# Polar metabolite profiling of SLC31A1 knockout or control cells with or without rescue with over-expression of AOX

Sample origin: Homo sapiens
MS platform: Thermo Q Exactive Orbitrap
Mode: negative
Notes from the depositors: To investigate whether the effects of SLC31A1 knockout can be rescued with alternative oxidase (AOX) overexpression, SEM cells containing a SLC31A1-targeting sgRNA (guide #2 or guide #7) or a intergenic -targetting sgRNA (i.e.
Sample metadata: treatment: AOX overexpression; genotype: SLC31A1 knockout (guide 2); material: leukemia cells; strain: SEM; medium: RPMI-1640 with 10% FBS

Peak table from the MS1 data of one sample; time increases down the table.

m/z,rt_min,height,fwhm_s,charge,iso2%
259.046,12.26,6.1e5,29,1,-
362.042,12.26,5.7e5,20,-,-
137.036,12.26,1.5e5,379,-,-
417.069,12.26,1.5e5,26,-,-
363.057,12.26,9.4e4,23,-,-
420.048,12.26,9.0e4,15,-,-
439.075,12.26,8.6e4,20,-,-
251.041,12.28,7.6e4,18,-,-
116.983,12.28,1.2e6,6,-,-
128.035,12.28,8.0e5,12,-,-
229.977,12.28,1.7e5,52,-,-
112.999,12.28,1.3e5,345,-,-
307.031,12.30,4.8e5,12,-,-
378.049,12.30,3.5e5,26,1,-
449.057,12.30,2.1e5,65,-,-
599.112,12.30,1.1e5,18,-,-
533.079,12.31,1.5e5,43,-,-
197.977,12.31,1.4e5,11,-,-
219.051,12.31,9.7e4,28,-,-
185.987,12.31,9.1e4,65,-,-
611.114,12.31,9.0e4,15,-,-
199.008,12.31,8.1e4,51,-,-
89.024,12.33,9.6e5,141,-,-
198.004,12.33,8.6e5,71,-,-
431.048,12.33,1.8e5,23,-,-
317.052,12.33,1.1e5,27,-,-
377.053,12.33,8.7e4,25,-,-
509.079,12.33,8.5e4,40,-,-
112.004,12.33,7.9e4,62,-,-
273.062,12.33,7.6e4,9,-,-
169.008,12.33,7.5e4,80,-,-
308.035,12.33,7.3e4,12,-,-
306.986,12.36,1.5e6,3,1,-
207.015,12.36,1.1e6,6,-,-
364.991,12.36,8.5e5,3,1,-
379.033,12.36,6.6e5,3,-,-
259.985,12.36,3.6e5,5,-,-
391.033,12.36,1.6e5,4,-,-
87.045,12.36,9.0e4,347,-,-
350.976,12.36,8.9e4,3,-,-
276.987,12.36,8.9e4,5,-,-
260.993,12.36,8.2e4,5,-,-
383.048,12.39,2.5e5,34,-,-
249.025,12.39,2.0e5,14,-,-
141.019,12.39,1.9e5,46,-,-
403.052,12.41,1.5e5,23,1,-
371.027,12.41,2.0e5,17,-,-
565.106,12.41,1.2e5,54,-,-
341.016,12.41,9.4e4,18,-,-
405.068,12.44,1.7e5,61,-,-
115.076,12.44,1.3e5,366,-,-
117.986,12.44,1.2e5,20,-,-
487.095,12.44,7.1e4,23,-,-
312.037,12.46,3.1e5,17,-,-
428.058,12.46,9.2e4,20,-,-
216.015,12.49,9.0e5,25,-,-
451.074,12.49,3.3e5,48,-,-
172.025,12.49,3.0e5,28,-,-
91.022,12.51,4.8e5,341,-,-
261.025,12.51,4.7e5,31,1,-
125.024,12.51,2.5e5,43,-,-
426.058,12.51,1.6e5,20,-,-
146.025,12.51,1.2e5,348,-,-
197.997,12.51,8.9e4,9,-,-
391.053,12.54,1.4e5,40,-,-
427.054,12.57,5.6e5,30,-,-
361.042,12.57,4.8e5,20,-,-
381.032,12.57,1.8e5,18,-,-
387.058,12.59,2.4e5,20,-,-
353.037,12.59,2.8e5,15,-,-
154.003,12.59,1.1e5,14,-,-
515.090,12.64,2.7e5,35,1,-
309.047,12.64,1.7e5,29,-,-
567.123,12.66,8.1e4,34,-,-
185.009,12.67,1.5e5,26,-,-
128.035,12.69,8.3e5,18,-,-
349.031,12.69,3.0e5,18,-,-
369.009,12.69,1.3e5,14,-,-
579.028,12.69,1.2e5,12,-,-
162.894,12.69,1.1e5,49,-,-
505.064,12.69,8.5e4,14,-,-
285.025,12.71,1.5e5,20,1,-
80.965,12.72,8.4e5,29,-,-
187.966,12.72,2.7e5,14,-,-
143.976,12.72,1.5e5,14,-,-
477.069,12.72,1.0e5,23,-,-
157.051,12.72,7.3e4,289,-,-
345.060,12.77,1.2e5,11,-,-
231.051,12.77,1.4e5,21,-,-
189.041,12.77,1.0e5,40,-,-
159.894,12.77,7.5e4,28,-,-
160.893,12.77,7.2e4,32,-,-
231.015,12.80,7.6e5,15,1,-
159.030,12.80,7.6e5,15,-,-
245.030,12.80,4.2e5,14,-,-
493.064,12.80,1.3e5,33,-,-
581.101,12.80,8.8e4,60,-,-
477.090,12.84,9.2e4,23,1,-
169.014,12.85,6.9e5,19,-,-
303.036,12.85,3.3e5,28,-,-
187.025,12.85,2.9e5,19,-,-
379.033,12.85,2.5e5,14,-,-
518.090,12.85,8.9e4,14,-,-
378.037,12.85,7.1e4,12,-,-
424.055,12.87,7.6e4,34,-,-
219.015,12.87,2.4e5,26,-,-
157.014,12.90,2.6e5,22,-,-
537.105,12.90,1.6e5,16,-,-
397.043,12.90,1.2e5,24,-,-
297.047,12.90,1.1e5,20,-,-
215.997,12.90,8.5e4,19,-,-
349.042,12.93,2.6e5,40,-,-
210.986,12.93,1.4e5,17,-,-
139.004,12.93,1.1e5,48,-,-
73.029,12.95,1.9e5,26,-,-
379.016,12.95,1.0e5,12,-,-
124.988,12.95,9.8e4,17,-,-
391.032,12.95,8.2e4,40,-,-
593.102,12.95,7.2e4,31,1,-
591.085,12.98,8.7e4,27,-,-
338.045,13.00,4.4e5,15,-,-
365.037,13.03,1.3e5,23,-,-
307.031,13.05,5.3e5,15,1,-
659.094,13.05,1.9e5,12,1,-
292.978,13.05,1.5e5,20,1,-
129.092,13.05,8.8e4,342,-,-
154.004,13.05,7.1e4,14,-,-
128.007,13.08,2.6e5,23,-,-
293.052,13.10,1.2e5,23,-,-
140.983,13.11,1.3e5,17,-,-
146.018,13.11,1.1e5,188,-,-
317.016,13.11,7.6e4,32,-,-
125.996,13.11,7.1e4,17,-,-
99.009,13.13,7.9e5,165,1,-
367.053,13.13,2.6e5,27,-,-
72.993,13.13,1.3e5,25,-,-
370.956,13.13,1.0e5,25,-,-
343.031,13.18,1.2e5,20,-,-
319.031,13.20,5.4e5,22,1,-
419.047,13.21,5.0e5,22,1,-
387.058,13.21,2.2e5,18,1,-
265.020,13.26,9.4e4,17,-,-
487.073,13.29,1.1e5,19,1,-
99.020,13.29,7.9e4,347,-,-
373.042,13.31,2.4e5,20,1,-
467.069,13.31,8.4e4,54,-,-
635.094,13.31,8.0e4,14,1,-
240.052,13.31,4.4e5,12,1,-
289.020,13.31,3.7e5,15,-,-
110.025,13.31,3.0e5,254,-,-
345.059,13.31,1.4e5,12,1,-
364.027,13.31,9.2e4,14,-,-
216.052,13.34,2.2e5,12,-,-
159.528,13.34,1.8e5,14,-,-
146.046,13.34,9.0e4,31,-,-
663.117,13.34,7.3e4,8,1,-
172.062,13.34,7.2e4,15,-,-
257.031,13.36,1.9e5,26,-,-
321.066,13.36,6.1e5,11,1,-
342.045,13.36,4.6e5,14,-,-
355.053,13.38,1.1e5,12,-,-
437.058,13.39,2.0e5,17,-,-
286.021,13.39,8.0e4,14,1,-
276.045,13.41,1.6e5,17,-,-
275.041,13.44,1.4e6,17,-,-
197.010,13.44,2.8e5,36,-,-
479.069,13.44,2.3e5,41,1,-
424.056,13.46,7.6e4,18,-,-
227.020,13.47,2.4e5,32,-,-
433.063,13.47,2.0e5,66,-,-
331.031,13.51,3.6e5,76,1,-
435.079,13.52,2.5e5,69,-,-
273.025,13.52,2.1e5,22,-,-
135.030,13.57,1.5e6,67,-,-
80.965,13.57,7.1e5,97,-,-
259.010,13.59,1.9e5,17,1,-
349.031,13.59,9.2e4,23,-,-
370.042,13.67,7.3e4,20,-,-
348.030,13.67,4.6e5,17,-,-
393.032,13.67,1.3e5,17,-,-
445.063,13.67,1.2e5,26,-,-
153.113,13.67,7.7e4,26,-,-
285.026,13.70,2.0e5,19,1,-
395.048,13.75,9.2e4,17,-,-
271.010,13.80,1.7e5,15,-,-
135.945,13.80,1.1e5,288,-,-
463.074,13.80,8.1e4,51,-,-
359.063,13.85,1.1e5,27,1,-
541.068,13.90,1.2e5,15,1,-
276.045,13.95,7.1e4,14,1,-
111.009,13.98,6.8e5,84,-,-
254.982,14.06,1.5e5,14,-,-
131.083,14.08,5.2e5,23,-,-
214.000,14.08,2.3e5,87,-,-
235.079,14.08,7.9e4,22,-,-
195.087,14.11,2.5e5,28,-,-
170.010,14.11,8.6e4,130,-,-
205.095,14.14,8.0e4,26,-,-
183.113,14.16,7.7e5,23,-,-
116.929,14.16,3.0e5,71,-,-
138.094,14.19,1.3e5,25,-,-
178.060,14.19,1.2e5,26,-,-
194.906,14.52,2.7e5,109,-,-
373.042,14.52,1.2e5,14,-,-
80.965,14.58,6.8e5,14,-,-
258.921,14.58,2.0e5,228,-,-
507.063,14.58,1.2e5,34,-,-
254.982,14.60,1.0e5,14,-,-
128.035,14.60,7.7e5,123,-,-
213.982,14.63,2.6e5,25,-,-
413.960,14.65,7.1e4,20,-,-
89.024,14.73,6.9e5,42,-,-
322.981,14.73,8.3e4,23,-,-
80.965,14.76,6.1e5,16,-,-
117.019,14.76,4.7e5,31,-,-
444.948,14.76,1.2e5,17,1,-
91.022,14.83,4.3e5,5,-,-
275.041,14.83,1.6e5,13,-,-
417.068,14.83,1.5e5,98,-,-
238.892,14.86,7.4e4,19,-,-
289.057,14.96,7.2e4,12,-,-
503.049,15.01,1.5e5,12,1,13
382.966,15.02,7.7e4,23,-,-
80.965,15.04,5.6e5,8,-,-
121.030,15.07,3.8e5,31,-,-
135.030,15.09,1.2e6,12,-,-
141.002,15.09,1.7e5,14,-,-
228.999,15.09,1.4e5,11,-,-
335.008,15.09,1.2e5,20,-,-
91.022,15.12,4.2e5,17,-,-
479.069,15.14,1.1e5,40,-,-
91.022,15.20,4.5e5,36,-,-
198.955,15.22,1.3e5,268,-,-
80.965,15.25,6.0e5,19,-,-
99.009,15.38,5.4e5,39,1,-
117.019,15.38,4.4e5,17,-,-
80.965,15.48,5.6e5,6,-,-
121.030,15.53,3.8e5,12,-,-
363.978,15.53,1.0e5,20,-,-
80.965,15.56,5.8e5,6,-,-
99.009,15.56,4.7e5,6,-,-
89.024,15.58,6.1e5,42,-,-
80.965,15.69,6.0e5,8,-,-
121.030,15.69,3.7e5,6,-,-
381.988,15.81,7.4e4,20,-,-
117.019,15.84,4.2e5,6,-,-
91.022,15.84,4.2e5,9,-,-
121.030,15.84,3.8e5,14,-,-
111.009,15.87,5.2e5,20,-,-
80.965,15.90,6.0e5,14,-,-
406.903,15.90,1.4e5,175,-,-
117.019,15.92,4.2e5,6,-,-
298.914,15.95,8.4e4,188,-,-
111.009,16.00,5.5e5,16,-,-
80.965,16.05,5.7e5,16,-,-
91.022,16.08,4.4e5,26,-,-
154.948,16.08,2.9e5,207,-,-
117.019,16.13,4.1e5,5,-,-
173.958,16.21,7.7e4,180,-,-
172.958,16.23,7.7e5,219,-,-
232.925,16.23,1.2e5,130,-,-
111.009,16.26,5.1e5,8,-,-
89.024,16.31,5.8e5,9,-,-
117.019,16.36,4.1e5,20,-,-
121.030,16.36,3.6e5,8,-,-
357.011,16.38,8.2e4,15,1,-
89.025,16.46,5.8e5,8,-,-
80.965,16.46,5.4e5,14,-,-
121.030,16.49,3.8e5,9,-,-
111.009,16.52,4.9e5,26,-,-
328.926,16.54,2.2e5,171,-,-
91.022,16.59,4.5e5,6,-,-
237.125,16.62,1.1e5,336,-,-
89.024,16.67,6.1e5,6,-,-
99.009,16.67,5.0e5,33,-,-
91.022,16.67,4.6e5,5,-,-
121.030,16.67,3.9e5,11,-,-
80.965,16.70,5.9e5,14,-,-
127.004,16.72,3.8e5,14,-,-
89.024,16.78,5.7e5,6,-,-
80.965,16.80,5.5e5,11,-,-
91.022,16.80,4.0e5,5,-,-
89.025,16.88,5.3e5,8,-,-
121.030,16.90,3.5e5,8,-,-
80.965,16.96,5.8e5,9,-,-
250.948,16.98,1.8e5,150,-,-
320.896,16.98,7.4e4,121,-,-
121.030,17.06,3.7e5,11,-,-
89.025,17.16,5.7e5,19,-,-
111.009,17.16,4.5e5,47,-,-
314.887,17.21,9.5e4,138,-,-
365.994,17.21,7.4e4,23,-,-
94.993,17.22,2.6e5,16,-,-
172.971,17.24,1.3e5,149,-,-
128.035,17.27,7.2e5,77,-,-
99.009,17.29,4.8e5,23,1,-
117.019,17.29,4.0e5,16,-,-
254.919,17.31,1.0e5,73,-,-
121.030,17.32,3.7e5,16,-,-
89.024,17.35,5.7e5,9,-,-
154.960,17.45,1.0e5,138,-,-
204.914,17.45,9.5e4,67,-,-
180.958,17.45,9.4e4,132,-,-
99.009,17.48,3.6e5,6,-,-
376.861,17.48,7.1e4,23,-,-
244.906,17.50,9.5e4,39,-,-
246.930,17.50,8.0e4,41,-,-
162.960,17.50,1.1e6,9,-,-
310.878,17.50,8.8e4,11,-,-
350.871,17.52,7.8e4,8,-,-
94.993,17.53,2.7e5,29,-,-
416.843,17.53,7.6e4,8,-,-
135.030,17.55,1.1e6,11,-,-
89.024,17.58,6.0e5,129,-,-
121.030,17.60,3.8e5,131,-,-
127.004,17.63,4.1e5,48,-,-
120.972,17.63,9.4e4,108,-,-
706.785,17.63,7.1e4,8,-,-
80.965,17.65,5.3e5,93,-,-
162.952,17.73,3.4e5,10,-,-
140.934,17.73,1.7e5,7,-,-
91.639,17.73,1.5e5,6,-,-
200.958,17.73,1.3e5,13,-,-
228.841,17.73,1.1e5,7,-,-
226.018,17.75,1.4e6,69,-,-
99.009,17.75,4.6e5,123,-,-
294.919,17.75,2.3e5,25,-,-
157.087,17.75,1.5e5,347,-,-
103.028,17.75,1.2e5,4,-,-
229.026,17.75,1.2e5,7,-,-
866.725,17.75,1.1e5,6,-,-
932.699,17.75,1.1e5,6,-,-
228.913,17.77,1.1e5,5,-,-
180.926,17.78,4.8e5,28,-,-
115.004,17.78,2.1e5,13,-,-
227.022,17.78,1.8e5,7,-,-
182.923,17.78,1.8e5,9,-,-
98.025,17.78,1.6e5,9,-,-
101.989,17.78,1.5e5,9,-,-
188.956,17.78,1.2e5,7,-,-
266.929,17.78,1.2e5,16,-,-
228.837,17.78,1.0e5,4,-,-
230.927,17.78,9.7e4,4,-,-
600.817,17.78,9.3e4,3,-,-
375.870,17.78,8.1e4,3,-,-
334.929,17.80,1.6e5,26,-,-
394.853,17.80,7.7e4,8,-,-
163.015,17.80,1.9e5,13,-,-
305.920,17.80,1.1e5,4,-,-
483.875,17.80,9.1e4,4,-,-
412.887,17.80,7.3e4,9,-,-
465.856,17.83,9.5e5,23,-,-
162.953,17.83,6.1e5,13,-,-
375.923,17.83,5.4e5,24,-,-
468.856,17.83,4.6e5,24,-,-
246.898,17.83,3.7e5,26,-,-
99.006,17.83,3.5e5,31,-,-
91.639,17.83,3.1e5,6,-,-
944.028,17.83,3.1e5,7,-,-
489.853,17.83,2.5e5,20,-,-
188.931,17.83,2.5e5,22,-,-
898.711,17.83,2.0e5,6,-,-
122.025,17.83,2.0e5,19,-,-
832.746,17.83,2.0e5,6,-,-
270.961,17.83,1.9e5,4,-,-
360.895,17.83,1.8e5,19,-,-
205.974,17.83,1.5e5,12,-,-
220.919,17.83,1.5e5,3,-,-
268.974,17.83,1.2e5,10,-,-
288.888,17.83,1.2e5,23,-,-
123.004,17.83,1.2e5,13,-,-
257.922,17.83,1.1e5,3,-,-
387.879,17.83,1.1e5,4,-,-
229.966,17.83,1.0e5,6,-,-
349.390,17.83,9.9e4,3,-,-
242.945,17.83,9.9e4,6,-,-
354.861,17.85,8.8e4,13,-,-
877.714,17.85,1.1e6,22,-,-
950.694,17.85,6.7e5,22,-,-
547.828,17.85,6.4e5,22,-,-
129.019,17.85,6.4e5,58,-,-
228.920,17.85,5.6e5,28,-,-
653.799,17.85,4.8e5,10,-,-
505.848,17.85,4.6e5,23,-,-
228.941,17.85,4.3e5,28,-,-
123.971,17.85,4.0e5,32,-,-
334.876,17.85,3.2e5,28,-,-
673.800,17.85,3.2e5,15,-,-
270.962,17.85,2.9e5,18,-,-
779.765,17.85,2.5e5,13,-,-
449.862,17.85,2.1e5,19,-,-
803.074,17.85,1.9e5,12,-,-
138.999,17.85,1.8e5,15,-,-
103.413,17.85,1.6e5,7,-,-
306.922,17.85,1.6e5,33,-,-
966.017,17.85,1.4e5,7,-,-
76.200,17.85,1.3e5,10,-,-
441.895,17.85,1.1e5,20,-,-
72.535,17.85,7.2e4,7,-,-
666.283,17.87,5.4e5,18,-,-
